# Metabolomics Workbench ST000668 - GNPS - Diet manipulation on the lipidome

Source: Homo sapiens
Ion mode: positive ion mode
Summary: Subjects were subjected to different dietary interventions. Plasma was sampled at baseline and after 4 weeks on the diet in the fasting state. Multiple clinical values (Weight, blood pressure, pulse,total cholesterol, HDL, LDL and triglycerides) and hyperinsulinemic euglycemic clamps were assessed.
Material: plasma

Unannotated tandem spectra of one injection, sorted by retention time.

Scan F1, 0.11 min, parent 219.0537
56.9670; 21 | 69.0373; 8 | 71.9522; 4 | 98.9759; 89 | 116.9851; 32 |
116.9980; 5 | 117.0651; 10 | 118.0884; 16 | 120.0858; 7 | 131.0833; 8 |
134.9946; 61 | 175.0471; 12 | 177.0056; 20 | 177.0152; 6 | 177.0414; 67 |
195.0156; 39 | 195.0552; 100 | 203.1493; 13

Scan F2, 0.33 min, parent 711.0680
177.0321; 14 | 179.0291; 10 | 283.0320; 10 | 285.0291; 14 | 287.0255; 4 |
336.0328; 53 | 338.0300; 100 | 340.0266; 38 | 389.0317; 3 | 391.0289; 9 |
393.0261; 4 | 442.0328; 6 | 444.0295; 22 | 446.0264; 16 | 497.0293; 9 |
499.0264; 9 | 658.0255; 3

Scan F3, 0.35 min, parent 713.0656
177.0425; 10 | 179.0398; 11 | 283.0486; 6 | 285.0459; 15 | 287.0427; 8 |
336.0525; 27 | 338.0496; 100 | 340.0468; 80 | 342.0431; 14 | 391.0524; 10 |
393.0493; 12 | 444.0558; 22 | 446.0527; 37 | 448.0495; 15 | 497.0576; 7 |
499.0553; 19 | 501.0516; 12 | 713.0638; 17

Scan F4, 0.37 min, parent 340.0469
112.8929; 3 | 134.0154; 3 | 144.0992; 24 | 145.0464; 4 | 145.0651; 8 |
162.0481; 4 | 162.1114; 100 | 174.0133; 3 | 176.0051; 4 | 176.0609; 18 |
181.0247; 5 | 202.9677; 31 | 203.0519; 16 | 205.0977; 2

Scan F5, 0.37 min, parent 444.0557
114.8895; 16 | 144.0993; 22 | 162.1110; 100 | 176.0654; 15 | 180.9672; 8 |
182.0534; 16 | 198.0467; 3 | 202.9674; 32 | 203.0472; 50 | 203.0700; 7 |
262.9237; 85 | 262.9765; 9 | 268.8277; 8 | 285.0756; 8 | 344.9221; 8 |
344.9769; 26 | 345.1257; 7 | 345.1470; 19

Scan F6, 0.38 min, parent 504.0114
114.8927; 15 | 162.1116; 79 | 176.0033; 18 | 176.0637; 14 | 182.0550; 23 |
200.0658; 15 | 202.9669; 37 | 203.0497; 25 | 208.0166; 28 | 246.7821; 14 |
262.7527; 13 | 262.9237; 100 | 262.9391; 36 | 270.8270; 15 | 278.9073; 13 |
340.0669; 13 | 443.9230; 19 | 443.9349; 15

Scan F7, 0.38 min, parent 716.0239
136.9387; 36 | 182.0560; 30 | 203.0494; 28 | 262.9231; 100 | 268.8318; 36 |
270.8274; 52 | 278.8965; 71 | 292.8731; 71 | 294.8685; 31 | 300.9418; 32 |
345.1529; 29 | 426.7604; 29 | 442.9077; 58 | 508.7643; 74 | 524.9058; 47 |
606.7394; 93 | 606.9100; 74 | 607.2693; 74

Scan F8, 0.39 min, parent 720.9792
218.9410; 29 | 262.9233; 54 | 270.8277; 45 | 276.9004; 22 | 278.8966; 65 |
292.8740; 71 | 294.8720; 100 | 300.9463; 39 | 316.9189; 40 | 442.9037; 40 |
458.8753; 36 | 464.9539; 23 | 508.7698; 43 | 540.8796; 36 | 556.8567; 49 |
606.7480; 32 | 606.9112; 42 | 607.2701; 36

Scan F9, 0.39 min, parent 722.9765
218.9409; 27 | 262.9241; 24 | 270.8254; 32 | 276.9005; 28 | 278.8982; 56 |
292.8744; 62 | 294.8717; 100 | 300.9478; 38 | 316.9183; 32 | 426.7617; 20 |
442.9023; 25 | 458.8785; 34 | 540.7119; 22 | 540.8832; 58 | 556.8521; 43 |
562.9271; 20 | 607.2601; 21 | 720.8591; 67

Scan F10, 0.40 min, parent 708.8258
218.9422; 49 | 234.9153; 63 | 292.8749; 25 | 294.8727; 38 | 300.9457; 27 |
316.9184; 100 | 318.9166; 49 | 332.8928; 56 | 414.8962; 39 | 474.8537; 25 |
498.8951; 34 | 512.8735; 55 | 572.8303; 38 | 580.8996; 66 | 610.8505; 70 |
670.8069; 42 | 678.8752; 65 | 708.8276; 36

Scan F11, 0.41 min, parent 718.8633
218.9421; 44 | 234.9162; 93 | 292.8748; 56 | 300.9451; 35 | 316.9200; 98 |
318.9173; 31 | 332.8931; 77 | 414.8948; 35 | 474.8481; 25 | 498.8996; 31 |
512.8696; 78 | 538.8815; 27 | 572.8318; 29 | 580.8972; 53 | 610.8503; 100 |
670.8038; 33 | 678.8744; 50 | 718.8608; 67

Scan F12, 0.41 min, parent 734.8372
218.9423; 39 | 234.9160; 49 | 276.9008; 38 | 292.8735; 100 | 300.9471; 34 |
316.9188; 91 | 318.9164; 29 | 332.8916; 47 | 414.8969; 29 | 456.8813; 39 |
512.8732; 55 | 538.8837; 36 | 554.8569; 69 | 580.9000; 36 | 610.8481; 48 |
678.8727; 38 | 718.8652; 51 | 734.8354; 62

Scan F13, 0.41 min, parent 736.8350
218.9413; 31 | 234.9156; 35 | 276.8986; 38 | 292.8746; 100 | 294.8723; 39 |
300.9448; 31 | 316.9182; 66 | 332.8929; 36 | 456.8816; 37 | 512.8746; 31 |
538.8830; 37 | 554.8582; 58 | 572.8273; 30 | 610.8480; 36 | 678.8738; 31 |
718.8608; 32 | 734.8371; 57 | 736.8292; 50

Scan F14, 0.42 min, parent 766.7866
218.9412; 40 | 234.9162; 46 | 292.8747; 89 | 294.8701; 56 | 300.9449; 53 |
316.9169; 88 | 318.9175; 57 | 472.8518; 41 | 480.9223; 45 | 482.9195; 62 |
498.8932; 46 | 570.8284; 54 | 580.8945; 75 | 586.8040; 47 | 736.8321; 46 |
752.8068; 62 | 760.8714; 100 | 766.7795; 91

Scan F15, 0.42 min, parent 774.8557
218.9413; 32 | 234.9168; 32 | 292.8751; 31 | 300.9443; 33 | 316.9186; 100 |
332.8928; 28 | 398.9217; 27 | 414.8947; 26 | 480.9240; 35 | 488.8270; 20 |
496.8980; 65 | 512.8673; 20 | 578.9010; 67 | 594.8734; 75 | 676.8749; 32 |
760.8787; 31 | 766.7869; 22 | 774.8558; 88

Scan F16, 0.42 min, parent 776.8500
218.9423; 35 | 234.9159; 29 | 300.9443; 28 | 316.9189; 100 | 332.8947; 25 |
398.9189; 27 | 414.8958; 21 | 480.9265; 32 | 496.8995; 55 | 498.8985; 20 |
512.8702; 18 | 578.9030; 51 | 580.8946; 18 | 594.8729; 55 | 596.8716; 27 |
676.8755; 21 | 774.8547; 66 | 776.8544; 37

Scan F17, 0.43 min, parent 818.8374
218.9414; 37 | 234.9165; 26 | 300.9455; 39 | 316.9193; 100 | 318.9200; 43 |
332.8925; 27 | 398.9226; 32 | 414.8918; 29 | 480.9253; 44 | 496.8979; 75 |
498.8970; 40 | 578.9014; 59 | 580.8934; 32 | 594.8794; 65 | 596.8735; 42 |
678.8716; 21 | 774.8573; 92 | 776.8542; 75

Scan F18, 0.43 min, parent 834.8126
234.9174; 32 | 294.8732; 31 | 300.9464; 33 | 316.9199; 100 | 332.8934; 32 |
398.9219; 39 | 474.8509; 31 | 480.9224; 33 | 496.8977; 78 | 498.9004; 33 |
556.8501; 31 | 578.8989; 74 | 580.8990; 46 | 594.8754; 71 | 596.8721; 32 |
774.8521; 79 | 776.8514; 80 | 834.8096; 55

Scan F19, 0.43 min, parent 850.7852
294.8707; 70 | 316.9178; 91 | 332.8944; 45 | 392.9041; 40 | 414.8942; 46 |
474.8520; 41 | 480.9235; 56 | 496.8964; 56 | 556.8566; 63 | 572.8355; 57 |
578.8951; 62 | 594.8707; 58 | 596.8727; 46 | 736.8341; 64 | 774.8513; 100 |
776.8522; 57 | 834.8075; 59 | 850.7921; 78

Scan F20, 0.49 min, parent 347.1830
72.0814; 3 | 121.0773; 2 | 135.0767; 8 | 136.9393; 19 | 138.9386; 36 |
166.9525; 4 | 220.9316; 5 | 236.9127; 13 | 264.1863; 3 | 264.9754; 6 |
287.1540; 5 | 303.0286; 22 | 318.9455; 5 | 319.0931; 74 | 319.1192; 5 |
319.1383; 4 | 347.1813; 100

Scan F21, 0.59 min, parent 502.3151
88.1131; 68 | 415.2093; 13 | 460.2671; 21 | 473.2617; 59 | 502.3138; 100

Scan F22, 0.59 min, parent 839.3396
425.1346; 22 | 453.1655; 100 | 473.2630; 3 | 502.3138; 11 | 839.3373; 11

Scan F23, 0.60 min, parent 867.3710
451.7215; 5 | 453.1647; 100 | 454.0570; 11 | 454.0781; 6 | 454.2435; 7 |
454.2893; 2 | 454.3779; 10 | 454.4090; 9 | 454.5538; 25 | 454.7200; 18 |
454.8793; 13 | 455.0562; 9 | 867.3654; 38

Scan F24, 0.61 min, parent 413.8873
115.0559; 7 | 135.0435; 22 | 143.0479; 21 | 151.1003; 2 | 159.0441; 4 |
171.0423; 19 | 173.0581; 6 | 201.0531; 85 | 286.1412; 100

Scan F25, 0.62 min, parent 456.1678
117.0685; 3 | 119.0848; 45 | 133.0630; 3 | 135.0794; 6 | 281.1370; 3 |
415.2094; 100 | 456.1685; 38

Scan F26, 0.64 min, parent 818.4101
119.0839; 13 | 135.0794; 4 | 175.1314; 4 | 233.1718; 4 | 281.1362; 6 |
291.2145; 2 | 387.1790; 18 | 404.2069; 11 | 415.2096; 100 | 432.2355; 52 |
456.1678; 6 | 516.3281; 10 | 541.3914; 11 | 558.4174; 31 | 599.4328; 18 |
616.4581; 74 | 818.4078; 16

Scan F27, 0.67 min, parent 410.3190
133.0999; 3 | 135.1161; 4 | 147.1145; 3 | 161.1325; 3 | 175.1475; 2 |
195.1230; 6 | 201.1602; 3 | 215.1777; 4 | 221.1511; 3 | 243.2079; 2 |
247.1687; 3 | 261.1818; 2 | 321.2539; 4 | 339.2662; 8 | 357.2767; 100 |
375.2874; 10 | 393.3207; 4 | 410.3238; 25

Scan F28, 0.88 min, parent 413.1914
119.0842; 3 | 133.0625; 19 | 135.0791; 2 | 145.1030; 3 | 157.0988; 3 |
173.0934; 10 | 173.1358; 5 | 175.0154; 6 | 201.1260; 3 | 207.1018; 5 |
219.1008; 5 | 227.0503; 3 | 257.0580; 16 | 313.1177; 100 | 351.2890; 3 |
369.1811; 95 | 386.2052; 15 | 397.1982; 13

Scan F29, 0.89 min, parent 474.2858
59.0618; 13 | 119.0846; 14 | 133.0995; 3 | 135.0792; 4 | 161.1314; 3 |
263.1242; 3 | 281.1359; 2 | 415.2088; 17 | 429.2246; 6 | 437.1913; 100 |
439.2474; 3 | 457.2555; 3

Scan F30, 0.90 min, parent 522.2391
260.9906; 5 | 337.0223; 9 | 393.0839; 35 | 437.1898; 2 | 449.1465; 100 |
466.1722; 2 | 502.3134; 4 | 509.2064; 3 | 522.2343; 14

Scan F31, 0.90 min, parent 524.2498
260.9923; 4 | 331.1265; 5 | 337.0222; 10 | 377.0903; 2 | 387.1914; 3 |
393.0847; 36 | 395.0991; 9 | 433.1506; 3 | 449.1463; 100 | 451.1615; 50 |
453.1427; 3 | 466.1746; 2 | 502.3181; 2 | 507.2258; 3 | 509.2042; 6 |
522.2347; 11 | 524.2554; 8

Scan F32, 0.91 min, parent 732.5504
175.1319; 8 | 233.1727; 7 | 331.1292; 16 | 337.0232; 7 | 377.0896; 5 |
387.1892; 7 | 393.0827; 27 | 395.0992; 24 | 433.1516; 9 | 449.1463; 84 |
451.1615; 96 | 453.1409; 5 | 507.2222; 6 | 509.2088; 7 | 522.2339; 13 |
524.2511; 14 | 715.5118; 10 | 732.5422; 100

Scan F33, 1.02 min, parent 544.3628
88.1126; 13 | 184.0719; 7 | 346.0206; 2 | 349.0918; 2 | 350.0963; 5 |
406.1599; 7 | 423.1552; 100 | 423.2874; 3 | 423.3302; 7 | 527.1863; 3 |
544.3574; 97

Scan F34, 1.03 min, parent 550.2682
119.0502; 3 | 184.0728; 4 | 265.1059; 4 | 385.1644; 3 | 406.1615; 4 |
423.1551; 55 | 423.2065; 3 | 423.3305; 4 | 449.1450; 6 | 477.1773; 4 |
494.2005; 4 | 505.2232; 7 | 527.1779; 3 | 533.3866; 4 | 544.1629; 7 |
544.3256; 34 | 544.3571; 100 | 550.2737; 45

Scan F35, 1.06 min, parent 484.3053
88.1112; 19 | 133.0866; 49 | 161.1305; 27 | 198.9867; 18 | 299.2609; 22 |
327.2018; 27 | 337.2113; 24 | 355.2119; 19 | 373.2213; 12 | 403.3553; 35 |
413.3404; 25 | 431.3489; 39 | 439.1977; 21 | 440.2758; 11 | 449.3604; 25 |
457.2602; 100 | 457.3383; 24 | 467.3638; 86

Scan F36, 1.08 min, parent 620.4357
133.0846; 8 | 177.1142; 5 | 277.2151; 7 | 321.2399; 6 | 327.1995; 6 |
403.3555; 7 | 431.3452; 6 | 449.3634; 8 | 457.2448; 6 | 457.2898; 7 |
467.3618; 13 | 484.3840; 13 | 488.2961; 14 | 488.3470; 13 | 515.3077; 32 |
515.3671; 19 | 603.4039; 16 | 620.4327; 100

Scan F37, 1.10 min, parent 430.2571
119.0843; 20 | 133.0646; 100 | 133.0894; 5 | 153.0701; 10 | 193.1565; 6 |
233.0371; 13 | 235.1443; 6 | 251.0481; 6 | 251.1226; 19 | 281.2474; 7 |
299.2732; 6 | 327.0780; 83 | 327.2040; 12 | 344.2223; 6 | 344.3176; 49 |
412.3256; 5 | 413.1987; 9 | 430.2607; 20

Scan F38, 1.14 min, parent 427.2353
59.0619; 9 | 133.0632; 11 | 135.0794; 15 | 145.0992; 4 | 149.0228; 15 |
157.1024; 3 | 159.1176; 3 | 199.1080; 8 | 207.0980; 15 | 209.0778; 4 |
247.1347; 3 | 263.1259; 45 | 274.2726; 46 | 279.0853; 4 | 279.1560; 5 |
341.0865; 6 | 397.1996; 100 | 414.2315; 14

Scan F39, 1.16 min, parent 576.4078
133.0851; 4 | 165.0895; 2 | 177.1102; 3 | 184.0718; 10 | 233.1877; 2 |
277.2137; 7 | 397.1971; 10 | 403.2285; 4 | 447.2546; 2 | 476.3127; 7 |
494.3188; 100 | 515.3553; 17 | 532.2704; 4 | 532.3824; 42 | 559.3801; 10 |
576.4081; 45

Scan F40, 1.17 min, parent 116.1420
57.0685; 5 | 57.0716; 12 | 60.0824; 7 | 74.0956; 24 | 116.1433; 100

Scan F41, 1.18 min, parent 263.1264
119.0830; 7 | 121.0279; 17 | 149.0218; 100 | 161.0621; 21

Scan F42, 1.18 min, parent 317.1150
133.0632; 12 | 137.1314; 6 | 149.0237; 88 | 179.0833; 14 | 191.0685; 14 |
198.9869; 40 | 203.1079; 7 | 209.0727; 7 | 221.0869; 8 | 246.2259; 14 |
263.1219; 4 | 263.1673; 6 | 264.2311; 13 | 300.2740; 18 | 301.1411; 100 |
301.1570; 55

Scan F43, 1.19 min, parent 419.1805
133.0666; 5 | 135.0801; 8 | 136.0829; 3 | 145.1045; 5 | 149.1001; 3 |
156.0926; 3 | 161.0959; 5 | 173.0973; 4 | 199.1109; 5 | 207.1018; 21 |
209.1074; 3 | 217.1260; 3 | 263.1266; 21 | 324.2152; 3 | 397.1992; 100 |
399.2099; 8 | 399.3284; 7 | 419.1803; 41

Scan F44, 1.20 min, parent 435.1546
133.0647; 2 | 173.0867; 3 | 199.1088; 2 | 207.1000; 13 | 245.1191; 4 |
263.1273; 25 | 301.1385; 2 | 397.1995; 100 | 397.2893; 4 | 399.2023; 14 |
399.2511; 3 | 399.3186; 5 | 419.1825; 58 | 435.1535; 53

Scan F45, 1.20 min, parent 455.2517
59.0623; 100 | 59.0834; 3 | 133.0840; 3 | 207.0996; 11 | 263.1247; 12 |
301.1370; 2 | 324.2062; 4 | 338.9622; 3 | 397.1989; 74 | 399.2164; 6 |
399.3305; 4 | 419.1817; 47 | 423.3335; 8 | 435.1556; 49 | 437.3259; 3 |
440.3298; 4 | 440.3600; 9 | 455.2528; 18

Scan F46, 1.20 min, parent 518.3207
119.0838; 11 | 184.0716; 30 | 207.0983; 8 | 263.1277; 16 | 283.1776; 5 |
397.2000; 100 | 399.3346; 10 | 401.3350; 4 | 419.1813; 71 | 419.2905; 4 |
423.3295; 9 | 435.1564; 75 | 440.3517; 22 | 455.1716; 9 | 455.2538; 22 |
455.2932; 10 | 500.3073; 7 | 518.3167; 65

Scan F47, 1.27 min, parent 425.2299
131.0884; 4 | 133.0640; 100 | 135.0831; 7 | 141.0926; 10 | 159.1159; 5 |
177.1255; 3 | 205.0879; 2 | 231.1033; 15 | 233.1161; 2 | 249.1074; 6 |
291.1588; 9 | 309.2348; 8

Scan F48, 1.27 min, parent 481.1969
133.0648; 39 | 135.0778; 3 | 141.0934; 2 | 159.1161; 3 | 177.1272; 3 |
187.1162; 3 | 231.0998; 8 | 233.1154; 4 | 249.1116; 9 | 249.1341; 3 |
249.1597; 3 | 277.2189; 2 | 291.1558; 23 | 309.1488; 3 | 309.1708; 3 |
309.2496; 3 | 425.3460; 19 | 481.1967; 100

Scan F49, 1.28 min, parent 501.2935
59.0628; 100 | 133.0654; 4 | 231.0983; 5 | 249.1123; 5 | 291.1561; 12 |
309.1716; 2 | 309.2453; 2 | 425.2261; 2 | 425.3122; 2 | 425.3445; 14 |
481.1951; 87 | 481.3187; 4 | 481.3617; 2 | 501.2905; 54

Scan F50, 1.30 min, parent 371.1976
57.0729; 3 | 59.0622; 5 | 159.0201; 19 | 215.0831; 11 | 230.2505; 3 |
256.2623; 15 | 274.2731; 100 | 274.3052; 3 | 371.1961; 50

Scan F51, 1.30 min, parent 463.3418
133.0640; 2 | 147.1157; 6 | 159.0206; 21 | 215.0830; 15 | 256.2609; 3 |
274.2730; 100 | 274.3081; 4 | 371.1949; 66 | 371.2243; 8 | 371.2769; 3 |
384.9268; 3

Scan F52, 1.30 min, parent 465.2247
119.0928; 2 | 133.0664; 8 | 141.0109; 3 | 147.1128; 3 | 157.0978; 5 |
159.0195; 15 | 211.0576; 2 | 215.0821; 7 | 219.0839; 6 | 233.1077; 7 |
256.2654; 3 | 274.2707; 100 | 274.2943; 14 | 371.1974; 65 | 405.1692; 26 |
446.3254; 6 | 463.3342; 11 | 465.2211; 86

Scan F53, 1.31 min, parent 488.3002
119.0840; 8 | 133.0639; 52 | 135.0799; 8 | 141.0923; 5 | 177.1261; 5 |
184.0721; 42 | 231.0984; 11 | 233.1171; 5 | 249.1107; 47 | 274.2734; 21 |
309.1695; 11 | 371.1959; 19 | 405.1640; 13 | 464.3083; 8 | 465.2212; 43 |
471.2739; 7 | 482.3211; 100 | 488.2970; 29

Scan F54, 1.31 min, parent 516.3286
184.0722; 38 | 231.1006; 5 | 249.1094; 17 | 258.1098; 3 | 274.2743; 5 |
291.1588; 3 | 309.1711; 4 | 311.2539; 4 | 371.1973; 7 | 405.1626; 6 |
415.2099; 4 | 457.2285; 6 | 465.2220; 13 | 471.2699; 3 | 476.3119; 8 |
482.3215; 32 | 488.3002; 15 | 494.3206; 100

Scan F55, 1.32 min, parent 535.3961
184.0722; 16 | 249.1141; 12 | 299.2549; 7 | 317.2677; 8 | 339.2469; 5 |
371.1971; 4 | 415.2182; 4 | 457.2333; 14 | 464.3070; 4 | 465.2193; 8 |
471.2748; 6 | 476.3103; 5 | 482.3225; 31 | 488.2934; 11 | 494.3203; 100 |
516.3063; 23 | 530.3381; 9 | 535.3901; 14

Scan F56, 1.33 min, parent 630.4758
133.0856; 4 | 415.2505; 5 | 459.2750; 3 | 482.3247; 3 | 494.3231; 13 |
499.2177; 10 | 507.2445; 46 | 516.3308; 4 | 531.2438; 21 | 535.3951; 4 |
558.2899; 47 | 566.3163; 100 | 573.3928; 4 | 586.4484; 17 | 590.3195; 49 |
590.4165; 15 | 590.4358; 4 | 630.4782; 15

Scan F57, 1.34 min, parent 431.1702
144.1005; 10 | 243.0182; 3 | 375.1102; 3 | 424.3399; 100 | 431.1702; 13

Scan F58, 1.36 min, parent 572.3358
184.0720; 15 | 269.2235; 2 | 330.2757; 3 | 337.2710; 16 | 361.2719; 32 |
424.3388; 7 | 431.1693; 3 | 460.2796; 5 | 478.2933; 38 | 484.2774; 14 |
502.2899; 100 | 502.3671; 4 | 572.3322; 18

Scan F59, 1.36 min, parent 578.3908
184.0719; 20 | 337.2708; 4 | 361.2712; 6 | 424.3390; 3 | 451.1604; 3 |
478.2896; 10 | 484.2796; 3 | 502.2905; 25 | 520.3374; 100 | 561.2711; 2 |
572.3326; 8 | 578.3873; 10

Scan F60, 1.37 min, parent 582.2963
184.0719; 13 | 337.2722; 2 | 361.2716; 2 | 451.1601; 3 | 478.2882; 3 |
502.2914; 8 | 502.3224; 7 | 520.3372; 100 | 523.2198; 5 | 561.2722; 3 |
572.3320; 6 | 578.3916; 8 | 582.2891; 31

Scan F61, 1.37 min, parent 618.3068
184.0718; 4 | 337.2026; 5 | 451.1615; 4 | 473.1907; 2 | 478.2866; 3 |
499.2112; 3 | 502.2811; 13 | 502.3239; 8 | 520.3367; 100 | 523.2192; 13 |
558.2822; 11 | 561.2719; 2 | 572.3314; 6 | 578.3896; 9 | 582.2923; 56 |
618.3028; 76

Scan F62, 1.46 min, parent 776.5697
133.0847; 3 | 177.1107; 2 | 503.3033; 6 | 591.3546; 12 | 671.4897; 1 |
688.5170; 37 | 759.5432; 1 | 776.5693; 100

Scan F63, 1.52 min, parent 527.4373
59.0622; 25 | 184.0727; 31 | 239.1483; 5 | 393.3212; 8 | 410.3142; 2 |
410.3442; 6 | 468.2781; 4 | 473.3492; 3 | 490.3271; 5 | 491.2294; 2 |
508.3390; 100 | 527.4366; 26

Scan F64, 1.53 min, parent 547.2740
59.0625; 3 | 104.1076; 4 | 124.9988; 5 | 184.0721; 100 | 185.0758; 20 |
393.3204; 8 | 410.3443; 4 | 468.2691; 4 | 490.3275; 4 | 508.3373; 74 |
527.2018; 2 | 527.2951; 6 | 527.3500; 11 | 527.4387; 30 | 529.3485; 22 |
530.3680; 5 | 545.6061; 3 | 547.2773; 9

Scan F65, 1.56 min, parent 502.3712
133.0843; 3 | 291.2280; 2 | 313.2722; 6 | 359.2070; 5 | 361.2707; 4 |
443.2708; 13 | 485.2856; 3 | 485.3437; 13 | 491.3148; 4 | 491.3680; 100

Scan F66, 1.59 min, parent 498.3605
86.0967; 2 | 104.1072; 10 | 105.1102; 4 | 124.9984; 8 | 133.0631; 12 |
184.0718; 100 | 185.0745; 51 | 186.0764; 35 | 189.1266; 21 | 314.2766; 2 |
315.2763; 4 | 417.3802; 3 | 421.2706; 3 | 463.3730; 2 | 480.3329; 26 |
496.7529; 4

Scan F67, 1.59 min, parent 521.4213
184.0719; 31 | 185.0754; 13 | 186.0765; 8 | 189.1264; 2 | 480.3316; 9 |
498.3431; 100 | 503.3261; 2

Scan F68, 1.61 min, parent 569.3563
104.1072; 2 | 146.9805; 3 | 327.1991; 2 | 363.2856; 5 | 371.2269; 22 |
498.3461; 5 | 503.4037; 3 | 509.2607; 78 | 510.2652; 15 | 521.4141; 8 |
539.4144; 7 | 556.4384; 100

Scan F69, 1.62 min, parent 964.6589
177.1108; 2 | 459.2444; 2 | 459.2765; 10 | 496.3374; 5 | 503.3029; 15 |
518.3184; 75 | 568.3314; 4 | 569.3349; 2 | 644.4905; 62 | 671.4865; 3 |
688.5162; 100 | 964.6589; 15

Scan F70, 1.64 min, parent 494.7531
133.0858; 13 | 177.1096; 14 | 195.1205; 2 | 282.2941; 2 | 283.1737; 99 |
346.2735; 3 | 451.3595; 25 | 466.8958; 3 | 468.3871; 100

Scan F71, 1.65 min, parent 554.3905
184.0721; 29 | 459.2460; 9 | 478.3272; 4 | 496.3376; 100 | 518.3190; 11 |
528.3421; 6 | 534.2921; 10 | 546.3525; 75 | 554.3909; 8

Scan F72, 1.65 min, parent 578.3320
184.0716; 23 | 459.2472; 4 | 478.3255; 7 | 496.3382; 100 | 518.3207; 7 |
528.3435; 3 | 534.2913; 6 | 546.3521; 41 | 554.3896; 8 | 578.3276; 4

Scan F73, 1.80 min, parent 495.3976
184.0721; 5 | 239.1464; 7 | 389.3394; 2 | 429.3180; 100 | 435.3523; 3 |
441.3749; 3 | 452.3941; 33 | 477.3898; 3 | 495.4028; 4

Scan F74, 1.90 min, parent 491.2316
117.0084; 3 | 125.0002; 4 | 147.0177; 5 | 165.0306; 9 | 181.0270; 6 |
183.0415; 14 | 184.0728; 8 | 229.0010; 29 | 240.1012; 4 | 265.2471; 4 |
308.2947; 6 | 339.2889; 39 | 379.1071; 3 | 435.1685; 58 | 462.3011; 10 |
480.3053; 48 | 480.3419; 100 | 491.2287; 6
